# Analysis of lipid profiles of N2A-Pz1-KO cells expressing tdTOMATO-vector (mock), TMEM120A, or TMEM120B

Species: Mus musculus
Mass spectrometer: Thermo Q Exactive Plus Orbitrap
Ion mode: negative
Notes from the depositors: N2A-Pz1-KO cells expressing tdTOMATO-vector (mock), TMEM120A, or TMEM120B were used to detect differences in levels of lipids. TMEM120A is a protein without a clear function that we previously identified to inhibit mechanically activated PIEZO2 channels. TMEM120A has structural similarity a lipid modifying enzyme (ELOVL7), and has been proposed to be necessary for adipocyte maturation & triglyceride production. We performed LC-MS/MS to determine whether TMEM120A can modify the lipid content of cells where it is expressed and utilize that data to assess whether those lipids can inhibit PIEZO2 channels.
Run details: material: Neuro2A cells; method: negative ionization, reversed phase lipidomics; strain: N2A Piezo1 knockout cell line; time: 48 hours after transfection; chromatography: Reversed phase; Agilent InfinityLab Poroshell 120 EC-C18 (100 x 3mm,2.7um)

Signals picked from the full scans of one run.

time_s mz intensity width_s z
720 835.2640 1.7e5 23 -
720 721.4946 9.3e4 13 -
720 521.3612 8.2e4 14 -
720 808.2454 7.2e4 22 -
720 850.5855 6.9e4 13 1
720 788.5329 6.0e4 18 -
720 523.4155 5.6e4 12 -
721 664.4559 5.1e5 13 1
721 227.0541 3.2e5 14 1
721 377.2674 1.8e5 13 1
721 746.4604 1.0e5 12 -
721 423.3055 6.0e4 10 -
722 217.0031 3.6e5 13 -
722 403.3430 1.8e5 11 -
722 265.0484 1.0e5 24 -
722 450.3245 9.8e4 9 -
722 801.4925 8.7e4 14 -
722 451.2831 7.5e4 12 -
722 456.3358 6.1e4 9 -
722 720.4915 3.1e5 17 -
722 357.2800 2.5e5 11 1
722 536.3719 1.8e5 12 -
722 470.7562 6.9e4 8 -
722 1315.7129 6.7e4 10 1
722 1253.7504 5.7e4 5 -
724 367.0386 2.3e5 26 -
724 817.5046 8.7e4 14 1
724 836.2696 6.6e4 18 -
725 478.3184 7.5e4 24 -
725 931.4972 6.5e4 8 2
725 481.0215 5.9e4 23 -
726 387.0262 4.6e5 25 -
726 834.5883 2.5e5 11 1
726 285.0356 2.4e5 26 -
726 469.0294 1.5e5 24 -
726 206.0071 1.1e5 20 -
726 607.4214 8.4e4 6 -
726 551.0319 7.9e4 20 -
726 808.5730 7.9e4 9 1
726 537.3756 6.1e4 9 -
726 806.5368 6.0e4 5 -
727 291.0074 1.1e5 24 -
727 731.5355 9.6e4 8 1
727 393.1717 7.7e4 15 -
727 617.4191 1.1e5 8 -
727 644.4355 7.7e4 3 -
727 916.5923 5.9e4 6 -
728 479.0246 1.4e5 22 -
728 867.5217 1.0e5 10 -
728 876.6006 5.8e4 6 -
729 855.5069 2.7e5 11 1
729 794.5060 1.3e5 4 -
729 620.4147 1.2e5 4 -
729 429.3201 8.7e4 8 -
730 562.3880 5.6e5 13 -
730 509.2857 2.4e5 3 -
730 383.3166 1.7e5 5 -
731 780.5423 4.9e5 12 -
731 827.5076 3.9e5 12 -
731 611.2771 3.4e5 4 -
731 539.4145 3.3e5 10 -
731 488.8947 2.7e5 3 -
731 561.4865 2.1e5 6 -
732 673.5289 3.3e5 13 -
732 445.3535 5.1e5 12 -
732 423.2259 4.7e5 6 -
732 460.2914 4.4e5 11 -
732 242.1760 3.2e5 2 -
732 821.5247 3.1e5 12 -
732 321.2800 3.0e5 4 -
732 563.3914 3.0e5 15 -
732 347.2874 2.7e5 4 -
733 221.0232 5.0e5 9 -
733 365.2548 4.6e5 9 -
733 218.0337 2.8e5 9 -
734 882.5248 5.6e5 7 -
734 909.5376 4.5e5 12 -
734 405.3009 4.4e5 13 -
734 681.5476 4.0e5 7 -
734 306.0450 2.9e5 9 -
734 428.2864 2.5e5 12 -
735 387.2962 4.0e5 20 -
735 781.5454 3.0e5 16 -
735 441.0694 2.6e5 10 -
736 220.0268 6.0e5 12 -
736 747.5095 4.4e5 15 -
736 312.1717 3.8e5 12 -
736 387.3287 3.3e5 10 -
736 402.3077 3.2e5 7 -
736 502.3025 2.5e5 7 -
736 628.8009 2.3e5 7 -
736 457.2996 2.2e5 7 -
737 459.2921 5.7e5 5 -
737 896.7780 5.5e5 10 -
737 219.0303 5.4e5 4 -
737 423.2591 5.3e5 11 -
737 1056.5402 4.3e5 12 -
737 284.4213 3.9e5 10 -
737 430.3394 3.9e5 12 -
737 465.3069 3.7e5 17 -
737 216.0384 3.0e5 12 -
737 693.4729 4.4e5 11 -
737 283.5677 2.3e5 9 -
737 449.2762 2.1e5 9 -
738 421.2991 5.7e5 16 -
738 443.0664 2.7e5 30 -
738 561.4863 2.3e5 7 -
738 282.9614 2.1e5 7 -
739 341.2228 5.9e5 14 -
739 381.2486 3.8e5 12 -
739 482.2542 3.1e5 7 -
739 1059.7793 2.1e5 8 -
740 403.3043 5.1e5 15 -
740 431.3362 4.4e5 27 1
740 361.2767 3.9e5 17 -
740 754.5301 3.9e5 14 -
740 901.5245 3.5e5 10 1
740 915.6018 3.4e5 7 -
740 283.2896 3.4e5 12 -
740 429.0507 2.4e5 8 -
741 833.2928 3.1e5 21 -
741 801.4922 2.4e5 8 -
742 697.5377 2.9e5 8 -
742 471.3691 2.8e5 8 -
742 363.2518 2.3e5 16 -
742 534.0000 1.9e5 7 -
742 755.4696 1.4e5 7 -
742 405.2677 4.7e5 10 -
742 759.5207 4.6e5 13 -
742 933.5367 3.8e5 27 1
742 509.2860 3.3e5 12 -
742 795.5208 3.1e5 11 -
742 369.2453 1.2e5 7 -
742 441.0694 1.0e5 28 -
743 721.5049 4.5e5 10 -
743 465.0088 2.0e5 22 -
743 305.2487 1.8e5 8 -
743 394.2711 1.6e5 7 -
743 483.2623 1.3e5 7 -
743 482.7563 1.2e5 4 -
743 345.2564 1.1e5 8 -
744 733.4863 5.2e5 14 -
744 616.5371 2.5e5 8 -
744 611.2768 1.9e5 10 -
744 841.5264 1.4e5 15 1
744 916.6048 1.4e5 8 -
744 338.2393 1.3e5 21 -
744 303.2331 1.0e5 19 -
744 472.3724 7.1e4 3 -
745 939.5238 4.5e5 10 1
745 915.5242 4.3e5 14 1
745 720.9164 2.0e5 13 2
745 796.5239 1.7e5 6 -
745 760.5221 1.6e5 8 -
745 445.0634 1.4e5 12 -
745 497.1670 1.1e5 11 -
745 770.6193 1.1e5 7 -
745 419.2391 1.1e5 25 -
746 392.2863 5.4e5 12 -
746 722.5074 2.1e5 14 -
746 309.2711 1.9e5 9 -
746 306.0452 8.9e4 8 -
746 555.2894 7.5e4 8 -
747 473.2862 2.9e5 9 1
747 495.3034 2.8e5 11 1
747 827.5576 1.8e5 14 -
747 201.0256 1.5e5 49 -
747 941.5851 9.8e4 8 -
747 453.2984 8.8e4 6 -
747 343.2660 7.1e4 18 -
747 538.4918 6.9e4 8 -
747 223.0201 5.5e5 30 -
747 414.3080 5.3e5 12 1
747 305.0230 4.5e5 27 -
747 522.3222 2.3e5 11 -
747 370.3012 1.7e5 12 -
747 821.5205 1.7e5 8 -
747 383.3167 1.6e5 18 -
747 769.6167 1.5e5 6 -
747 827.5073 1.5e5 13 1
747 758.6178 1.3e5 12 1
747 760.3479 1.1e5 3 -
747 911.5725 9.9e4 8 -
747 619.5677 9.8e4 8 -
747 213.1497 9.5e4 8 -
747 591.2890 7.8e4 5 -
747 582.3670 7.3e4 23 -
747 431.3170 7.2e4 8 -
748 373.3131 2.9e5 9 -
748 760.5522 1.3e5 8 1
748 1464.8227 9.0e4 6 -
748 457.0820 7.5e4 20 -
748 449.0419 7.2e4 7 -
749 780.4821 1.8e5 15 -
749 793.5256 1.7e5 12 -
749 537.4885 1.6e5 11 -
749 940.5815 1.5e5 16 -
749 1189.7892 1.4e5 11 -
749 989.5411 1.3e5 9 -
749 701.4389 1.3e5 11 -
